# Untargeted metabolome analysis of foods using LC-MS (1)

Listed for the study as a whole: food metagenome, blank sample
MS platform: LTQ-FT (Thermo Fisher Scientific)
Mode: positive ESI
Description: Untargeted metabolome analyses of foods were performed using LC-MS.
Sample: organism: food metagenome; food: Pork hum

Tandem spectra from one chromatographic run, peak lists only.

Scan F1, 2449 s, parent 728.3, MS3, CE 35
237.1 54
347.4 22
365.5 46
455.3 31
575.3 50
576.1 21
594.9 21
602.0 63
607.9 25
636.3 66
639.0 42
640.3 48
641.0 31
648.2 23
649.6 547
662.7 443
663.9 80
668.1 25
673.3 999
677.0 22
683.4 24
706.5 26
720.3 77

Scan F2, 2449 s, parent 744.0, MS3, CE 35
310.4 85
340.2 26
409.3 21
443.3 29
465.6 55
497.4 38
510.7 33
519.4 81
524.5 130
592.4 54
597.4 48
608.1 64
621.5 47
626.0 68
649.7 200
667.3 294
670.8 75
673.3 899
677.5 43
686.0 115
698.9 59
705.1 151
706.5 157
711.0 999
713.0 62
714.0 46
720.6 73
728.8 62
731.8 30

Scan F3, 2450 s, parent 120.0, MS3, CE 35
92.4 395
93.0 999
103.0 862

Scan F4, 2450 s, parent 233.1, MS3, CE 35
86.1 71
120.1 999

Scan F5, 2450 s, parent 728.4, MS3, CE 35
343.4 25
348.4 35
411.3 24
490.9 60
551.1 28
554.6 70
558.5 28
563.0 27
565.6 62
575.5 196
576.4 48
577.5 27
584.2 181
594.0 42
602.2 157
607.9 167
612.7 105
614.4 27
640.9 44
642.3 25
649.7 999
652.9 67
663.2 527
664.1 130
673.3 823
674.1 45
675.5 33
682.0 44
706.7 126
709.1 46
720.7 26

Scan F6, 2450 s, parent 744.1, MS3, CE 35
233.1 34
325.9 67
355.4 40
408.7 74
452.8 56
467.6 87
472.5 80
486.4 91
503.1 101
509.3 34
521.4 80
524.3 104
542.3 90
608.2 63
641.3 248
645.6 57
649.3 282
650.0 341
651.3 65
654.2 37
667.2 92
673.2 999
678.2 76
678.8 93
679.6 58
687.6 254
690.5 80
699.1 75
701.7 160
704.8 223
706.0 108
707.6 54
710.9 961
711.7 86
720.4 96
721.5 119

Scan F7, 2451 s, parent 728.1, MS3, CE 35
360.8 25
365.3 72
490.9 31
496.1 41
504.3 59
550.6 70
575.2 68
602.0 91
603.4 60
607.9 330
621.6 23
631.1 29
640.3 99
649.5 498
650.4 48
653.7 50
662.6 266
663.3 70
667.4 224
673.2 999
706.3 98
712.6 79
719.5 64
720.2 47
720.8 22

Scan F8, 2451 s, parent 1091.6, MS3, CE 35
339.9 121
425.4 133
524.4 303
557.8 112
577.0 303
621.7 221
623.4 88
633.7 390
645.9 226
702.5 89
706.8 330
720.8 555
757.5 115
798.6 293
811.6 165
888.0 95
900.6 249
909.6 341
911.5 545
927.5 172
933.4 83
959.8 182
973.9 999
993.7 993
1009.1 438

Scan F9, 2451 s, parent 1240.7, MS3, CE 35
346.7 92
485.6 41
618.6 27
629.5 54
654.3 54
661.5 53
662.4 33
697.6 28
743.6 30
754.5 31
784.9 29
794.6 45
830.6 53
848.7 34
850.7 37
854.9 47
880.7 68
882.5 54
890.5 28
899.4 64
917.6 204
925.4 57
949.6 31
1012.4 27
1025.8 30
1028.8 44
1030.6 98
1040.6 97
1082.8 53
1091.6 43
1099.8 34
1127.7 60
1139.8 30
1186.6 54
1204.7 199
1222.8 999

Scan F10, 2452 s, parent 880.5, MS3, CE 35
230.7 68
262.6 55
341.2 33
411.3 52
442.1 116
452.6 67
456.3 84
557.5 155
642.8 69
652.5 62
668.3 20
680.5 222
717.4 42
731.7 128
767.8 241
775.3 110
809.5 52
817.0 86
836.3 131
845.0 117
852.3 50
862.7 999

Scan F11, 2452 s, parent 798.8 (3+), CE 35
575.3 47
602.1 46
673.2 99
720.4 111
728.3 999
729.1 77
730.1 48
732.1 66
744.0 451
910.8 204
932.7 46
973.8 60
993.8 160
1015.8 194
1080.0 346
1091.9 581
1830.7 56
1877.5 94
1909.6 66
1923.4 138
1926.8 103
1934.0 124
1938.4 87
1942.8 53
1944.9 63
1947.5 158
1964.2 64
1965.0 123
1969.0 204
1972.2 128
1973.5 157
1984.3 334
1986.7 235
1987.5 66
1988.8 48
1996.4 92

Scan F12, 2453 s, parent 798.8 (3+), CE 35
575.4 45
602.0 56
673.2 31
720.4 93
722.9 35
728.4 999
729.8 37
732.2 115
738.2 32
744.1 375
845.7 31
910.5 271
911.3 138
932.7 63
993.9 131
1016.0 84
1079.8 180
1080.7 31
1091.8 308
1092.6 142
1850.5 32
1911.3 59
1915.0 42
1917.2 61
1945.4 38
1949.9 60
1957.5 40
1958.5 57
1963.2 92
1966.1 75
1985.1 61
1991.4 35
1992.3 47
1994.8 90
1998.2 196
1999.2 186

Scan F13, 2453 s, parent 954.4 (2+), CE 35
416.4 43
560.5 51
632.1 55
674.5 51
715.2 176
786.2 526
787.2 60
789.5 170
804.2 223
874.6 83
875.8 76
892.4 856
893.4 83
898.6 50
917.2 777
918.4 57
936.7 431
973.6 52
991.5 491
1016.3 999
1017.5 167
1086.2 53
1104.5 470
1119.4 198
1175.7 103
1276.7 44
1348.5 52
1405.5 50
1492.2 89
1662.6 254
1663.6 51
1744.5 47
1761.5 344
1762.4 67
1882.3 44
1891.7 69

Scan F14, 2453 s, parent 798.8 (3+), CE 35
575.3 62
602.1 104
673.3 63
720.1 70
728.2 999
732.0 101
743.9 608
910.7 256
932.6 75
960.3 91
973.6 74
993.6 144
1015.6 181
1079.7 215
1080.5 67
1091.7 577
1864.8 63
1881.4 115
1889.3 129
1892.0 139
1937.0 121
1944.6 68
1946.8 130
1947.8 89
1953.3 301
1962.9 248
1963.8 221
1971.1 173
1972.3 333
1974.1 129
1978.4 283
1983.0 110
1987.9 58
1991.4 243
1998.0 85
1999.1 671

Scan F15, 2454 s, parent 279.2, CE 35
85.9 21
120.0 999
131.9 66
166.1 56
233.1 336
261.0 170
262.1 36

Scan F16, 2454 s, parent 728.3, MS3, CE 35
302.9 68
490.8 149
519.3 54
549.8 32
553.9 64
565.4 38
575.8 92
601.8 156
602.4 78
608.1 163
640.3 64
649.5 304
657.1 111
662.9 327
666.3 48
668.0 116
673.3 999
674.0 49
685.4 24
695.7 70
707.1 61
712.6 70
718.5 51

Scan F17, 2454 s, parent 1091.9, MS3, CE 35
339.5 39
340.9 47
407.4 24
422.2 76
478.4 31
495.5 33
526.3 25
536.2 82
559.2 36
575.5 71
603.5 135
604.6 67
623.6 69
651.8 61
706.4 70
720.4 247
721.0 50
791.4 40
797.5 109
811.9 42
861.7 100
875.7 513
888.6 22
909.7 67
911.0 266
915.4 181
935.3 139
964.9 172
973.5 73
974.1 126
981.5 49
982.7 24
993.9 999
994.5 26
996.3 28
1009.0 529

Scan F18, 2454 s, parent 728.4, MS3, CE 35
311.2 60
361.4 47
365.4 36
420.1 22
491.4 30
530.4 26
558.4 24
575.2 295
581.6 75
584.6 71
592.7 44
601.8 110
607.1 40
608.0 91
644.0 34
649.6 423
650.2 256
656.8 72
662.9 999
664.0 23
665.6 24
667.8 33
673.4 844
675.4 64
689.7 22
706.6 259
713.0 76

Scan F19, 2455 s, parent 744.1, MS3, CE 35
363.4 95
425.8 21
524.4 24
554.2 69
592.4 48
602.0 76
614.1 68
633.6 45
641.0 138
649.8 147
664.0 30
668.8 84
673.4 999
674.1 32
678.5 103
687.6 177
697.0 33
705.2 311
706.3 35
711.1 231
716.7 20
720.9 50

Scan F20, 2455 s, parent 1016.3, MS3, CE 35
324.3 34
357.8 35
486.5 66
632.1 100
714.9 73
729.9 39
732.3 27
768.1 23
785.8 221
786.6 84
803.9 223
859.4 31
917.2 999
998.6 311
1004.9 47

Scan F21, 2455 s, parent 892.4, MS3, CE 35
412.0 195
413.3 164
416.4 104
426.7 60
429.3 134
488.3 52
493.4 141
499.4 105
509.4 75
511.4 130
517.2 136
528.3 86
534.4 99
545.0 150
557.5 82
599.5 72
602.1 113
610.9 71
612.5 217
614.5 59
626.1 78
629.4 120
630.3 355
646.6 149
656.3 57
657.6 129
665.6 113
674.3 999
693.4 135
701.4 61
711.3 347
729.4 137
768.3 64
856.4 344
874.5 234
875.5 340

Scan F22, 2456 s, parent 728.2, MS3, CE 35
237.1 50
444.8 90
536.9 163
550.6 40
575.5 112
581.9 110
607.7 272
649.6 333
655.6 27
662.8 528
673.3 999
697.0 154
706.3 133
720.7 52

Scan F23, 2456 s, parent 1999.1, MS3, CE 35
1794.7 189
1821.7 84
1859.4 139
1874.8 200
1877.1 116
1877.8 330
1879.2 567
1881.8 85
1893.0 135
1896.7 269
1897.5 179
1903.9 93
1908.1 999
1926.5 86
1942.8 273
1945.9 128
1947.0 76
1949.1 123
1952.0 594
1958.9 98
1961.7 118
1964.0 191
1965.1 313
1968.4 308
1970.9 73
1977.9 302
1979.4 159
1981.1 82
1982.4 313
1983.3 83
1984.2 401
1986.5 71
1989.6 198
1992.7 75
1993.9 879
1995.0 481

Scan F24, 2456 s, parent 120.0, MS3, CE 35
93.0 999

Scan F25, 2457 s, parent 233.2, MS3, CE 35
86.0 179
120.0 999
144.5 61
188.2 135
205.1 21

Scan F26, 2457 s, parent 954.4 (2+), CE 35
416.4 44
674.6 52
697.2 36
715.2 71
786.2 509
789.5 122
804.2 193
872.8 35
874.4 69
875.5 76
892.4 695
893.6 82
917.2 668
918.1 114
936.8 358
937.6 39
973.6 58
974.6 51
991.5 393
992.5 48
1016.2 999
1017.3 155
1104.6 344
1119.3 190
1175.7 63
1276.6 39
1405.5 47
1492.2 49
1492.9 50
1645.6 41
1662.5 141
1663.3 75
1761.6 449
1762.5 71
1881.7 101
1902.9 55

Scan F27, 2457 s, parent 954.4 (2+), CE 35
416.4 34
560.3 39
674.3 55
715.2 113
786.2 431
789.5 128
804.2 181
874.4 78
875.6 70
892.6 809
916.7 81
917.3 516
918.3 31
936.6 357
939.8 42
974.4 51
990.1 42
991.6 335
1016.2 999
1086.6 43
1104.7 221
1110.2 34
1119.3 144
1120.3 42
1175.5 87
1276.7 47
1348.4 33
1405.6 49
1492.2 85
1662.4 170
1743.6 60
1744.5 32
1761.5 420
1840.7 134
1895.7 50
1903.8 139

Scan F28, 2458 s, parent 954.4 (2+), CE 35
632.2 81
674.5 85
715.4 151
786.2 616
787.2 280
789.5 118
804.2 179
875.5 114
876.4 78
892.4 878
893.5 460
917.2 804
918.2 483
937.2 497
974.5 99
991.5 380
992.6 326
1016.3 999
1017.3 759
1018.1 96
1104.6 308
1105.8 234
1120.4 76
1175.6 116
1176.6 132
1348.5 107
1493.5 132
1662.4 97
1663.5 210
1745.4 75
1761.5 190
1762.5 402
1763.5 79
1829.7 196
1895.3 134
1903.8 168

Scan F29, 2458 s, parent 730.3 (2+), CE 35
456.3 113
474.3 261
484.2 149
510.0 234
527.3 270
546.2 110
584.4 146
599.3 227
602.3 138
615.4 190
617.2 355
628.8 100
637.4 135
638.5 197
655.3 679
659.3 540
692.8 999
702.2 164
705.0 218
712.4 374
713.4 123
718.1 109
719.2 96
772.9 98
783.5 131
801.3 902
827.0 121
843.5 298
858.5 121
914.6 120
986.3 687
1029.5 207
1057.4 318
1160.5 260
1185.5 585
1256.5 165

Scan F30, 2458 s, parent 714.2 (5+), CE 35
457.5 66
560.1 73
565.5 77
571.7 69
574.9 329
575.7 66
580.9 200
610.4 446
664.6 148
688.7 339
692.6 60
731.8 77
762.0 68
809.7 103
870.5 298
871.2 536
913.7 112
914.9 999
915.8 160
961.2 194
984.9 168
1008.5 66
1940.2 61
1942.6 80
1956.9 64
1960.9 164
1965.1 654
1970.0 174
1971.3 92
1972.5 75
1980.7 232
1984.2 297
1988.9 145
1990.6 380
1993.1 103
1994.8 114

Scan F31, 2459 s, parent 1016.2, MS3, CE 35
456.9 35
615.6 139
651.3 76
679.0 156
697.5 21
715.6 67
740.3 240
742.3 57
786.4 999
804.4 261
859.6 212
877.0 59
898.7 86
917.3 507
998.4 69

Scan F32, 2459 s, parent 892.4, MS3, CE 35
332.9 59
429.4 49
442.1 77
483.3 66
499.5 47
503.3 27
510.5 37
511.3 171
514.3 80
516.3 52
527.4 50
535.4 43
545.7 47
560.5 76
579.9 35
590.1 52
594.3 80
596.4 39
601.4 33
612.3 43
629.6 119
630.5 170
647.1 26
656.2 36
657.4 89
674.5 999
683.3 61
693.4 94
711.3 133
728.4 94
729.3 280
746.4 126
856.4 34
857.7 64
874.4 246
875.5 372

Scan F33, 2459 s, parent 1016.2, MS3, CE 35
615.4 188
632.4 179
696.8 138
730.5 352
733.5 67
786.3 110
899.5 114
901.2 57
917.2 999
980.6 229

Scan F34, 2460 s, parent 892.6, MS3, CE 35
359.2 70
393.7 152
400.3 91
411.2 118
414.0 200
474.7 88
488.7 77
497.4 253
510.1 232
528.4 96
560.4 113
561.4 69
570.1 90
584.2 111
594.2 198
602.7 72
612.2 262
629.4 439
630.3 153
641.4 160
647.1 67
657.4 122
672.9 81
674.5 999
683.2 154
684.4 102
693.5 105
701.4 168
710.4 87
729.3 494
746.3 254
812.8 68
856.8 81
857.7 163
874.5 208
875.5 191

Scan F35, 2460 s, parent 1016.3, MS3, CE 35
540.2 127
611.6 155
697.0 106
715.4 215
733.5 52
786.2 278
804.2 357
859.3 75
917.1 999
917.8 23
988.1 46

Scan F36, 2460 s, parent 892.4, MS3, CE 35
311.0 60
318.0 68
366.3 66
412.2 93
442.5 57
463.2 58
464.1 99
468.6 72
481.1 65
498.8 126
503.7 183
509.0 86
560.3 65
593.9 85
595.0 64
602.1 110
611.2 59
612.5 258
625.6 176
629.6 353
630.3 117
642.5 56
647.2 58
673.3 97
674.5 999
693.4 290
700.3 92
710.2 65
711.2 349
728.5 157
729.3 488
746.4 85
856.6 171
857.6 86
874.5 283
875.4 340

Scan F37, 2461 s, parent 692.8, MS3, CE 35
328.2 67
456.4 528
474.1 222
569.3 327
584.3 999
600.8 450
627.4 297
628.9 230
636.4 697
655.2 774
675.1 428

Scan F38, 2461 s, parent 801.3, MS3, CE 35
325.0 53
371.1 192
413.1 79
431.3 30
442.1 215
466.2 272
468.0 89
473.0 42
484.0 144
502.1 125
504.4 88
509.2 25
526.3 229
540.1 161
555.3 365
573.4 73
595.2 80
615.2 376
617.3 327
641.3 204
643.4 55
652.4 99
668.2 92
670.5 295
683.9 160
686.5 247
688.4 129
694.3 255
702.5 66
712.5 623
730.4 136
755.3 140
756.3 76
773.5 604
783.4 999

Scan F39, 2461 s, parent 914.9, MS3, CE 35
366.4 85
409.0 112
445.7 70
452.7 102
453.3 300
455.3 91
459.1 82
460.3 133
463.3 448
499.2 87
545.4 144
566.6 82
640.0 314
642.5 91
644.8 716
661.6 98
669.7 178
687.6 609
688.6 999
689.8 202
735.6 225
768.8 82
773.3 110
786.8 116
800.4 588
801.2 173
809.8 134
835.8 114
866.4 222
877.4 294
878.8 162
887.9 105
896.6 593
897.7 385
905.7 95
906.6 92

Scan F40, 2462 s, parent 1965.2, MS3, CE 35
1805.7 23
1826.9 26
1866.5 66
1872.6 22
1883.7 57
1885.3 26
1886.8 62
1899.6 46
1902.9 102
1910.2 66
1912.2 46
1913.6 23
1914.9 127
1918.2 103
1919.2 266
1922.6 23
1927.1 39
1929.8 88
1933.8 71
1935.0 22
1936.4 59
1944.6 600
1945.2 116
1946.3 260
1949.2 117
1950.3 999
1953.1 152
1954.2 195
1957.7 386
1958.4 48
1959.2 54
1960.0 46
1961.2 144
1962.6 62
